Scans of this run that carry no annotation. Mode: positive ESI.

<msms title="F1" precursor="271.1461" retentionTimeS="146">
<mass>154.0648 167.0765 168.0841 169.0777 171.0978 184.1125 194.0950 196.1120 208.1104 254.1192</mass>
<i>422 316 245 1000 321 279 477 304 214 714</i>
</msms>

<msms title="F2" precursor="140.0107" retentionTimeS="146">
<mass>78.9967 80.9925 88.9935 90.9867 97.0080 99.0031 106.0097 117.0010 124.9662 125.9670</mass>
<i>273 136 161 115 1000 925 124 111 144 114</i>
</msms>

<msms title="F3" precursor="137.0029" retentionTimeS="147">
<mass>76.9958 77.9859 79.0194 86.0018 86.9926 95.0089 95.9992 104.0144 116.0056 125.0119</mass>
<i>125 167 71 225 1000 741 920 455 165 124</i>
</msms>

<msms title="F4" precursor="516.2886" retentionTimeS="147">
<mass>117.0345 130.0646 135.0445 138.0934 144.0821 145.0268 163.0406 172.0782 428.2315 516.2864</mass>
<i>51 110 56 24 89 32 222 40 25 1000</i>
</msms>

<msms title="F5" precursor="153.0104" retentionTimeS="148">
<mass>78.9955 79.0188 90.9792 97.0071 104.9957 109.0097 110.0194 118.0156 140.9827 141.0182</mass>
<i>341 214 304 1000 214 259 235 207 332 204</i>
</msms>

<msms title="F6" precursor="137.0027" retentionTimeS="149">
<mass>77.9895 85.9996 86.9926 87.9934 95.0079 95.9995 97.0081 99.0032 104.0148 108.0132</mass>
<i>135 268 1000 73 901 857 89 119 633 104</i>
</msms>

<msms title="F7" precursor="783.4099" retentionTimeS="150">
<mass>110.0714 130.0659 167.0940 195.0888 198.1287 324.1459 325.1495 336.1460 392.2089 393.2124</mass>
<i>47 92 67 333 207 874 163 60 1000 221</i>
</msms>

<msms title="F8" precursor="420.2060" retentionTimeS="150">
<mass>83.0599 110.0714 130.0656 158.0627 159.0918 224.1189 324.1492 352.1397 353.1459 420.2056</mass>
<i>93 453 113 78 131 81 163 1000 197 502</i>
</msms>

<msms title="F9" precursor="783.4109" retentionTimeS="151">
<mass>110.0727 130.0656 159.0918 167.0924 195.0887 198.1285 324.1461 325.1482 392.2091 393.2111</mass>
<i>56 86 73 76 355 211 913 146 1000 204</i>
</msms>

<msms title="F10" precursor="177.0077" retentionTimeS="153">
<mass>86.0030 86.9930 95.0093 96.0067 97.0022 104.0141 105.0135 116.0054 118.0016 147.0058</mass>
<i>254 143 1000 307 146 572 173 336 111 96</i>
</msms>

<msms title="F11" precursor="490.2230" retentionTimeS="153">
<mass>110.0705 130.0653 159.0918 167.0935 168.0808 195.0881 198.1312 324.1443 392.2094 422.1550</mass>
<i>184 625 190 243 191 672 480 1000 495 380</i>
</msms>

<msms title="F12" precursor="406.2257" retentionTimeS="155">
<mass>96.0639 109.0617 124.0885 130.0643 192.0652 198.1300 209.1084 338.1228 338.1603 339.1659</mass>
<i>213 270 433 897 182 417 420 197 1000 176</i>
</msms>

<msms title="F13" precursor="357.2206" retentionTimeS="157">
<mass>175.0948 212.1078 213.1057 215.1222 225.1120 238.1259 239.1324 250.1287 339.2034 340.2059</mass>
<i>126 146 198 129 117 125 144 159 1000 179</i>
</msms>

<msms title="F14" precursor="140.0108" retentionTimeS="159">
<mass>78.9955 80.9909 93.9860 97.0082 99.0024 101.9945 109.0701 110.0066 118.9969 124.9653</mass>
<i>493 240 249 757 507 406 233 362 293 1000</i>
</msms>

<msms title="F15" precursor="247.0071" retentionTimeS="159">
<mass>143.0129 143.9836 153.8943 159.0081 168.9170 168.9921 171.9052 186.9297 187.0018 189.9168</mass>
<i>390 194 236 1000 358 202 376 673 494 148</i>
</msms>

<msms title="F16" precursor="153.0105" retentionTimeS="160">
<mass>74.9297 78.9941 97.0090 101.0119 104.9932 110.0230 115.0162 139.0025 140.9802 141.0114</mass>
<i>181 352 1000 178 168 105 145 240 148 151</i>
</msms>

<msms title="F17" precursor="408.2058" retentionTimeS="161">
<mass>130.0661 143.0762 159.0919 198.1281 199.1309 238.0961 295.1176 340.1339 341.1421 352.1371</mass>
<i>1000 118 212 471 151 165 168 366 119 194</i>
</msms>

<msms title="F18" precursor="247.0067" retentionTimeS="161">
<mass>90.9032 125.0022 143.0127 153.8965 159.0081 168.9180 168.9913 171.9043 186.9286 187.0036</mass>
<i>250 262 428 412 1000 311 269 541 788 692</i>
</msms>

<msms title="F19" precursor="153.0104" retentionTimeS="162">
<mass>78.9949 88.9917 97.0091 101.0145 104.9964 110.0177 123.0078 139.0043 141.0160 141.9842</mass>
<i>405 173 1000 289 189 346 228 204 277 221</i>
</msms>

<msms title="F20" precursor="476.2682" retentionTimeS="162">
<mass>130.0661 159.0961 166.1111 194.1310 195.0886 198.1289 279.1436 408.2049 409.2086 476.2662</mass>
<i>224 97 108 154 114 222 157 951 252 1000</i>
</msms>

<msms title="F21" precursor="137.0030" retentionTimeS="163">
<mass>77.9869 86.0027 86.9924 95.0089 95.9989 97.0027 104.0147 105.0174 118.9515 125.0098</mass>
<i>104 296 821 1000 811 85 340 77 63 76</i>
</msms>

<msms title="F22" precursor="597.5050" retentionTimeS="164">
<mass>154.9862 174.0931 175.0971 195.0666 196.0682 197.0737 384.1969 385.2001 519.4981 528.4969</mass>
<i>129 862 396 1000 594 147 341 182 157 476</i>
</msms>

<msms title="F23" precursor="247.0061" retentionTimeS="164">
<mass>90.9025 143.0117 143.9838 153.8946 159.0073 168.9185 168.9912 171.9053 186.9281 187.0023</mass>
<i>212 474 466 300 1000 365 349 580 555 666</i>
</msms>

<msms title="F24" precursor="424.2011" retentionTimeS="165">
<mass>130.0656 143.0740 169.0787 183.1039 185.0721 196.1129 198.1266 221.0786 240.0790 338.1257</mass>
<i>1000 250 173 194 486 580 787 148 237 211</i>
</msms>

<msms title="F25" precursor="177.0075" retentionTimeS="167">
<mass>86.0038 86.9952 95.0093 96.0063 104.0151 105.0132 116.0065 117.9999 126.0103 147.0054</mass>
<i>281 195 1000 310 426 144 193 129 97 96</i>
</msms>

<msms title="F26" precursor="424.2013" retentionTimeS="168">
<mass>130.0656 143.0740 156.0832 183.1036 198.1294 199.1313 267.1245 295.1180 356.1315 368.1372</mass>
<i>1000 151 105 136 683 94 132 226 124 376</i>
</msms>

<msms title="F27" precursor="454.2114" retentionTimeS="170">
<mass>130.0654 168.0815 185.0714 197.0714 198.1280 210.1281 253.1320 354.1238 366.1178 422.1814</mass>
<i>582 328 617 231 1000 189 188 489 189 185</i>
</msms>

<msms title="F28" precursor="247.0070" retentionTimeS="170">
<mass>125.0028 143.0134 143.9845 153.8949 159.0073 168.9193 168.9931 171.9049 186.9288 187.0023</mass>
<i>283 354 335 286 1000 486 353 583 702 818</i>
</msms>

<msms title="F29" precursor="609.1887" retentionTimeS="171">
<mass>121.0651 167.0710 252.0659 262.0521 368.0908 396.0868 413.0887 428.1150 429.1175 609.1891</mass>
<i>193 293 273 162 81 160 330 1000 175 298</i>
</msms>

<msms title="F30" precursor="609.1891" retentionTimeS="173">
<mass>121.0656 167.0714 252.0663 262.0511 368.0902 396.0868 413.0905 428.1141 429.1196 609.1912</mass>
<i>220 452 356 142 148 205 500 1000 232 219</i>
</msms>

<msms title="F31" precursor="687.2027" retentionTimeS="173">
<mass>121.0650 167.0711 252.0668 262.0501 396.0870 413.0895 428.1144 429.1181 609.1891 610.1925</mass>
<i>103 293 152 113 193 260 1000 167 404 115</i>
</msms>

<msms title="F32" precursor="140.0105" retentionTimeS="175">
<mass>78.9964 80.9929 90.9788 97.0079 97.9952 99.0046 109.0003 110.0090 127.9508 131.9940</mass>
<i>367 133 121 821 136 1000 203 119 149 134</i>
</msms>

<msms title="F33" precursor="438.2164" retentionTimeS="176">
<mass>130.0662 185.0726 198.1292 267.1230 295.1203 307.1190 335.1858 338.1282 350.1216 363.1835</mass>
<i>877 406 1000 368 587 325 311 330 295 396</i>
</msms>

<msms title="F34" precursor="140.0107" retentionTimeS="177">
<mass>78.9955 80.9911 87.9986 88.9888 97.0070 99.0043 101.9145 110.0095 124.9642 125.9724</mass>
<i>521 184 199 162 1000 902 137 287 419 136</i>
</msms>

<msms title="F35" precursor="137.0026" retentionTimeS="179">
<mass>77.9862 78.0143 86.0028 86.9927 95.0103 95.9988 97.0016 104.0145 108.0107 116.0069</mass>
<i>334 80 235 729 1000 899 220 478 76 270</i>
</msms>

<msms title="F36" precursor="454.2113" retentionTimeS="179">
<mass>130.0647 143.0738 169.0781 198.1285 214.0973 242.0947 254.0956 354.1181 366.1195 367.1227</mass>
<i>1000 262 373 875 124 327 402 204 197 124</i>
</msms>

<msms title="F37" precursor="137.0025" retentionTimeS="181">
<mass>76.9959 77.9879 86.0018 86.9924 95.0089 95.9999 102.9499 104.0137 116.0064 125.0121</mass>
<i>78 150 215 745 1000 685 127 571 162 154</i>
</msms>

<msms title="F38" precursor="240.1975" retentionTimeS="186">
<mass>79.0526 83.0468 84.9586 93.0693 105.0453 139.1114 162.9741 171.0029 180.9844 240.1996</mass>
<i>348 163 1000 257 287 253 170 155 198 448</i>
</msms>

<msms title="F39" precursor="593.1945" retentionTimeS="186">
<mass>121.0672 175.0394 207.0669 222.0549 250.0499 276.0652 344.1495 430.1295 456.1104 593.1962</mass>
<i>242 254 658 549 287 203 621 351 573 1000</i>
</msms>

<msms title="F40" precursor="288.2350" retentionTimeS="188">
<mass>79.0538 91.0519 93.0691 95.0494 107.0859 124.1129 138.0924 152.1074 153.1163 166.1241</mass>
<i>68 79 201 80 86 88 1000 109 82 90</i>
</msms>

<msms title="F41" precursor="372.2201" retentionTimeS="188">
<mass>72.0802 93.0320 124.0810 126.0974 135.0453 136.0491 151.0773 255.1366 295.0945 372.2176</mass>
<i>249 130 120 173 1000 265 265 151 125 833</i>
</msms>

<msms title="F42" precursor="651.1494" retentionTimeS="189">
<mass>149.0594 297.0743 337.0298 337.0714 338.0757 355.0839 371.1448 411.1953 412.2094 414.2248</mass>
<i>60 135 70 1000 128 129 41 49 57 62</i>
</msms>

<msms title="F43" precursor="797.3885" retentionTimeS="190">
<mass>130.0654 195.0888 198.1286 324.1461 325.1497 392.2090 393.2109 729.3269 730.3323 797.3913</mass>
<i>151 467 320 948 220 1000 214 373 165 670</i>
</msms>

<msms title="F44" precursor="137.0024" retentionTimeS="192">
<mass>76.9991 77.9873 78.9806 86.0015 86.9935 87.9936 95.0096 95.9986 104.0148 116.0061</mass>
<i>76 218 68 264 637 66 1000 675 391 234</i>
</msms>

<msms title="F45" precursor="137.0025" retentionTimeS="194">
<mass>77.9856 86.0016 86.9930 95.0092 95.9998 97.0011 102.9552 104.0146 116.0062 118.9453</mass>
<i>220 258 746 1000 809 92 76 529 276 80</i>
</msms>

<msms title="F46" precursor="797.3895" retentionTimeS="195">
<mass>130.0657 195.0889 198.1288 324.1458 325.1498 392.2087 661.2659 729.3298 730.3336 797.3915</mass>
<i>344 584 617 881 139 608 308 652 233 1000</i>
</msms>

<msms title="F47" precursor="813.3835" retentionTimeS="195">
<mass>130.0659 159.0917 167.0932 195.0885 198.1287 324.1459 325.1488 336.1448 392.2084 393.2114</mass>
<i>70 46 55 348 178 963 163 51 1000 219</i>
</msms>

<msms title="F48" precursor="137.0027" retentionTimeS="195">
<mass>76.9972 77.9866 78.9882 80.0107 86.0026 86.9920 95.0093 95.9982 104.0151 116.0039</mass>
<i>89 290 54 60 159 663 1000 781 365 101</i>
</msms>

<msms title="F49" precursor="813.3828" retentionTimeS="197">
<mass>110.0736 130.0654 159.0924 195.0881 198.1262 199.1309 324.1453 325.1483 392.2074 393.2054</mass>
<i>73 118 91 482 239 64 1000 229 856 142</i>
</msms>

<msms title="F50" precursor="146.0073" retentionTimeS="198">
<mass>70.9556 76.9964 86.0050 86.9922 88.9679 90.9498 95.0091 95.9995 113.0133 116.0038</mass>
<i>145 131 217 305 78 139 1000 458 80 98</i>
</msms>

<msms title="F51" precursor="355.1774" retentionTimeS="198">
<mass>83.0485 85.0606 95.0489 97.0651 105.0533 133.0663 135.0808 143.0663 195.1130 243.1206</mass>
<i>480 245 815 1000 262 234 254 250 299 534</i>
</msms>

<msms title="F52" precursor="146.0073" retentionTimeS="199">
<mass>70.9557 77.0004 77.9877 86.0025 86.9936 87.9936 95.0080 96.0001 97.0062 104.0160</mass>
<i>158 142 114 444 461 144 1000 412 182 519</i>
</msms>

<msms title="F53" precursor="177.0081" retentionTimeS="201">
<mass>86.0033 95.0092 96.0063 104.0148 105.0135 116.0059 117.0035 118.0015 125.0123 147.0084</mass>
<i>335 1000 423 558 123 188 109 110 110 131</i>
</msms>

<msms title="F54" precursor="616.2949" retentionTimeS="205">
<mass>95.0492 219.0191 227.1289 237.0293 261.0304 279.0426 423.0833 424.0863 543.1259 607.2933</mass>
<i>478 205 315 268 242 479 1000 211 245 362</i>
</msms>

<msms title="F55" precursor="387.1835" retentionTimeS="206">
<mass>124.0520 139.0767 165.0555 170.9567 188.9666 203.1078 209.0822 231.1000 248.9707 287.1291</mass>
<i>942 625 775 208 324 190 339 152 243 1000</i>
</msms>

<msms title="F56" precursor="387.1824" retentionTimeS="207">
<mass>124.0523 139.0770 152.9463 165.0546 170.9589 188.9637 209.0838 230.9583 248.9739 287.1279</mass>
<i>663 370 488 666 887 836 343 361 1000 409</i>
</msms>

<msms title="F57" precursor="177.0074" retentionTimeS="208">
<mass>86.0039 86.9935 95.0099 96.0034 97.0054 104.0142 105.0113 116.0065 125.0130 147.0072</mass>
<i>277 117 1000 365 122 363 120 185 103 147</i>
</msms>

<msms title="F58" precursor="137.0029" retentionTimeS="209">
<mass>77.9874 86.0022 86.9928 87.9983 95.0091 95.9985 96.9999 97.9986 104.0139 116.0066</mass>
<i>123 313 557 77 1000 687 53 83 655 68</i>
</msms>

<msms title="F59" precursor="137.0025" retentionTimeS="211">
<mass>77.9863 86.0020 86.9921 93.9329 95.0090 95.9696 95.9994 104.0150 116.0090 120.9625</mass>
<i>258 230 571 48 1000 44 517 531 80 75</i>
</msms>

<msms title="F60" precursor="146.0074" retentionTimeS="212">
<mass>76.9954 90.9483 91.9493 95.0061 95.9954 102.9499 104.0138 106.0667 116.9964 118.0047</mass>
<i>453 485 509 1000 518 518 619 369 433 521</i>
</msms>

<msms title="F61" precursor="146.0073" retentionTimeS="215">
<mass>72.9359 76.9975 86.0017 86.9935 95.0094 95.9994 104.0132 118.9792 124.9177 134.9183</mass>
<i>139 307 323 314 1000 901 550 134 120 200</i>
</msms>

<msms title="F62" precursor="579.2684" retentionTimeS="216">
<mass>97.0655 145.0883 219.0160 237.0296 237.0717 295.2069 315.2327 490.2305 505.1528 523.1788</mass>
<i>548 438 500 1000 588 667 429 494 506 535</i>
</msms>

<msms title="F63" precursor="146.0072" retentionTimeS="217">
<mass>72.9349 86.0028 86.9906 95.0085 96.0009 104.0137 107.9944 108.0137 108.9607 134.9193</mass>
<i>153 193 373 1000 185 179 186 250 206 182</i>
</msms>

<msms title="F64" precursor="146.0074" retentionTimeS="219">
<mass>86.0015 86.9920 91.9519 95.0086 95.9831 95.9978 106.9860 116.0082 125.0123 136.9171</mass>
<i>154 342 95 1000 86 483 87 206 209 119</i>
</msms>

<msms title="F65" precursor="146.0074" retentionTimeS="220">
<mass>72.9385 77.9865 78.0121 86.0020 86.9917 95.0097 95.9960 97.0053 104.0152 116.0063</mass>
<i>157 360 104 150 229 1000 155 131 454 355</i>
</msms>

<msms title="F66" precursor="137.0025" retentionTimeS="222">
<mass>77.9862 86.0029 86.9926 95.0088 95.9993 97.0001 102.9513 104.0143 116.0072 125.0130</mass>
<i>276 358 890 1000 802 148 47 501 119 52</i>
</msms>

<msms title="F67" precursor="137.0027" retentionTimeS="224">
<mass>76.9986 77.9867 85.9996 86.9919 87.9963 95.0094 95.9992 97.0024 104.0156 116.0043</mass>
<i>79 434 154 953 94 1000 871 168 625 124</i>
</msms>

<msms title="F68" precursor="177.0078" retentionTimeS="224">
<mass>86.0029 95.0092 96.0072 97.0029 104.0155 105.0135 116.0063 117.0042 125.0135 146.0085</mass>
<i>217 1000 363 150 425 127 198 105 103 102</i>
</msms>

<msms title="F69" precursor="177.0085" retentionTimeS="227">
<mass>86.0026 86.9960 95.0094 96.0061 97.0038 104.0151 105.0118 116.0075 117.0042 125.0113</mass>
<i>292 138 1000 212 112 495 112 231 173 94</i>
</msms>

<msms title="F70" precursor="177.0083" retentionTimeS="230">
<mass>86.0011 91.0532 95.0096 96.0078 96.9984 104.0145 105.0127 116.0066 117.0048 125.0121</mass>
<i>250 113 1000 403 103 615 100 273 193 91</i>
</msms>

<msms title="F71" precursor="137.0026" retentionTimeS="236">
<mass>77.9858 86.0031 86.9920 87.9953 95.0093 95.9993 97.0017 102.9516 104.0142 105.0148</mass>
<i>288 226 674 46 1000 994 48 109 535 54</i>
</msms>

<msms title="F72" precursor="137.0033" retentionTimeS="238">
<mass>77.9869 86.0006 86.9921 87.9879 95.0095 95.9988 104.0131 116.0054 125.0117 134.9784</mass>
<i>473 140 389 92 701 1000 443 117 109 75</i>
</msms>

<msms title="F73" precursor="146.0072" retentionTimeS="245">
<mass>71.0038 79.0212 86.9818 86.9895 95.0085 104.0150 107.0038 116.0059 116.0790 118.9563</mass>
<i>353 184 288 248 794 1000 265 172 224 233</i>
</msms>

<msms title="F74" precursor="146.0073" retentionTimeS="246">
<mass>77.9873 86.0071 87.9110 90.9474 93.9215 95.0073 95.9980 136.9365</mass>
<i>141 198 175 123 90 1000 698 172</i>
</msms>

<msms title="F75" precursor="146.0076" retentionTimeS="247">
<mass>71.9375 73.9380 78.0131 90.9453 95.0096 95.9981 100.1138 104.0150 116.9070 136.9375</mass>
<i>87 150 128 177 1000 321 153 410 72 154</i>
</msms>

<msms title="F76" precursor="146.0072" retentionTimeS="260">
<mass>85.9986 95.0096 95.9972 97.0011</mass>
<i>1000 199 264 362</i>
</msms>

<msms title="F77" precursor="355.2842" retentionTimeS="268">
<mass>79.0199 95.0156 131.0523 174.0887 213.1517 282.2831 286.2731 296.3272 332.3024 355.2838</mass>
<i>24 33 37 23 25 33 35 30 22 1000</i>
</msms>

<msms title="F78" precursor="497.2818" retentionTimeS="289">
<mass>138.0919 171.0069 208.0746 236.9045 315.2018 357.1606 428.7877 441.2192 442.2376 497.2800</mass>
<i>30 18 26 17 24 17 18 111 17 1000</i>
</msms>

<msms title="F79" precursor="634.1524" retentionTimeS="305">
<mass>176.7949 184.8882 209.0820 224.9253 225.0437 301.0589 376.8050 393.3184 479.3064 634.1528</mass>
<i>23 33 21 29 21 22 33 24 21 1000</i>
</msms>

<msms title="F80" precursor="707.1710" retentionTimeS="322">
<mass>73.0464 225.0445 285.0108 299.0699 301.0576 357.0694 359.0729 362.0292 373.1024 707.1729</mass>
<i>9 9 13 15 13 22 13 8 21 1000</i>
</msms>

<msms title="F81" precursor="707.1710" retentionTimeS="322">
<mass>167.0493 225.0375 288.0125 299.0594 357.0711 358.0612 361.0272 371.1650 432.0890 707.1708</mass>
<i>12 11 11 12 31 14 14 13 17 1000</i>
</msms>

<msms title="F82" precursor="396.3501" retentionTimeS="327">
<mass>81.0316 101.0225 172.1003 217.0977 282.3156 283.3239 296.3248 298.3107 378.3470 396.3494</mass>
<i>40 30 61 30 1000 163 47 46 47 822</i>
</msms>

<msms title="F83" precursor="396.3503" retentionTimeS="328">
<mass>85.0580 129.0561 280.3030 282.2494 282.3156 283.3205 298.3088 352.3571 379.3185 396.3456</mass>
<i>25 30 83 23 817 98 122 30 28 1000</i>
</msms>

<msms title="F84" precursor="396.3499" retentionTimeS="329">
<mass>143.0077 172.0951 280.3007 282.3172 283.3197 296.3272 298.3113 352.3517 379.3191 396.3475</mass>
<i>48 143 79 657 184 69 98 96 67 1000</i>
</msms>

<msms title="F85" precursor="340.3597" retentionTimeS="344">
<mass>170.9154 170.9602 177.9414 207.8951 210.9179 212.8597 223.1497 255.0449 258.0327 340.3602</mass>
<i>88 97 106 111 104 108 83 112 93 1000</i>
</msms>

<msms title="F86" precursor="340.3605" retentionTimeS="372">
<mass>70.0632 88.0743 95.0124 128.9547 164.0200 209.2293 213.1195 232.0416 338.1633 340.3566</mass>
<i>61 119 117 64 89 69 57 67 64 1000</i>
</msms>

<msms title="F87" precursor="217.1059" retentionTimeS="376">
<mass>80.9483 91.0549 94.8999 102.0910 112.9106 141.0717 150.9776 173.1064 217.1068</mass>
<i>123 125 37 128 57 107 94 53 1000</i>
</msms>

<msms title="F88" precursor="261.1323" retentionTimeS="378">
<mass>105.9169 110.9671 131.0508 144.0520 152.9866 159.0784 164.1104 170.9964 228.8941 261.1321</mass>
<i>90 115 150 88 118 100 78 164 119 1000</i>
</msms>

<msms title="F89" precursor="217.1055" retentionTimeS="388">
<mass>80.9457 90.9775 94.9003 122.9033 147.0703 156.9277 157.9659 164.1440 177.1037 217.1055</mass>
<i>335 114 59 89 121 65 36 44 73 1000</i>
</msms>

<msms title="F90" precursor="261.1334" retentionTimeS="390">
<mass>123.0446 151.0878 154.9470 170.9952 172.9975 190.9819 194.0107 202.0503 210.8797 261.1316</mass>
<i>120 91 142 111 89 106 107 108 75 1000</i>
</msms>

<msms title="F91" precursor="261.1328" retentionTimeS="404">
<mass>92.8978 102.9268 125.9611 133.0660 154.9479 170.9958 180.9906 189.0026 246.9061 261.1326</mass>
<i>71 69 66 113 171 173 134 152 75 1000</i>
</msms>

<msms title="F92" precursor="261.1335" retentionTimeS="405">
<mass>115.9646 139.0797 148.0867 151.1130 157.1001 170.9960 194.0150 228.8996 233.9020 261.1307</mass>
<i>34 32 33 31 29 49 73 64 85 1000</i>
</msms>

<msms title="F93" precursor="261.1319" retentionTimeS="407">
<mass>103.0565 109.0554 117.0759 146.0770 151.1163 156.9622 170.9961 194.0113 228.8880 261.1308</mass>
<i>41 31 36 111 44 32 90 47 33 1000</i>
</msms>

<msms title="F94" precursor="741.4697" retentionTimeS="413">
<mass>327.0786 383.1418 439.2034 495.2669 496.2704 551.3299 607.3949 608.3968 663.4567 664.4614</mass>
<i>174 369 549 789 257 493 659 169 1000 330</i>
</msms>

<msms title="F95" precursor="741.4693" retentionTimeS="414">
<mass>383.1419 439.2046 440.2083 495.2676 496.2704 551.3309 552.3364 607.3945 663.4585 664.4594</mass>
<i>301 494 154 750 213 488 161 608 1000 280</i>
</msms>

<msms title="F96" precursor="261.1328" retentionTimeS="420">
<mass>90.9752 92.9496 132.0580 154.9459 171.0036 189.0098 200.9561 221.1411 252.9100 261.1315</mass>
<i>45 37 56 40 84 35 34 45 40 1000</i>
</msms>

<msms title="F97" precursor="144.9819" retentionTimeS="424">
<mass>98.9527 110.9473 116.9690 121.9663 122.9605 131.9627</mass>
<i>162 46 62 1000 57 119</i>
</msms>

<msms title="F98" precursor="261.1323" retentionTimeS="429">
<mass>74.9359 105.0678 147.0833 170.9962 194.0105 212.0289 220.8439 228.8950 256.8817 261.1317</mass>
<i>78 72 73 162 58 84 70 50 42 1000</i>
</msms>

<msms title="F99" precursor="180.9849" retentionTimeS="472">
<mass>79.0181 84.9596 102.9151 108.9566 120.9243 122.9392 134.9595 136.9514 152.9545 170.9632</mass>
<i>384 434 502 321 346 387 424 462 1000 546</i>
</msms>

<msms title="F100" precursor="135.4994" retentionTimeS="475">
<mass>72.9347 86.9891 87.9064 87.9966 90.9478 95.0085 95.9983 104.0133 108.9581 116.9096</mass>
<i>255 148 120 108 960 1000 801 395 362 137</i>
</msms>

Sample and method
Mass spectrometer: Maxis II HD Bruker q-TOF
Study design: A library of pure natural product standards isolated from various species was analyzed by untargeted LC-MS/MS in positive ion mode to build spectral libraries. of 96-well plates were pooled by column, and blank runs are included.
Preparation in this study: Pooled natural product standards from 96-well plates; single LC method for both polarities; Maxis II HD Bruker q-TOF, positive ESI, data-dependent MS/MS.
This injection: run type: standard
Data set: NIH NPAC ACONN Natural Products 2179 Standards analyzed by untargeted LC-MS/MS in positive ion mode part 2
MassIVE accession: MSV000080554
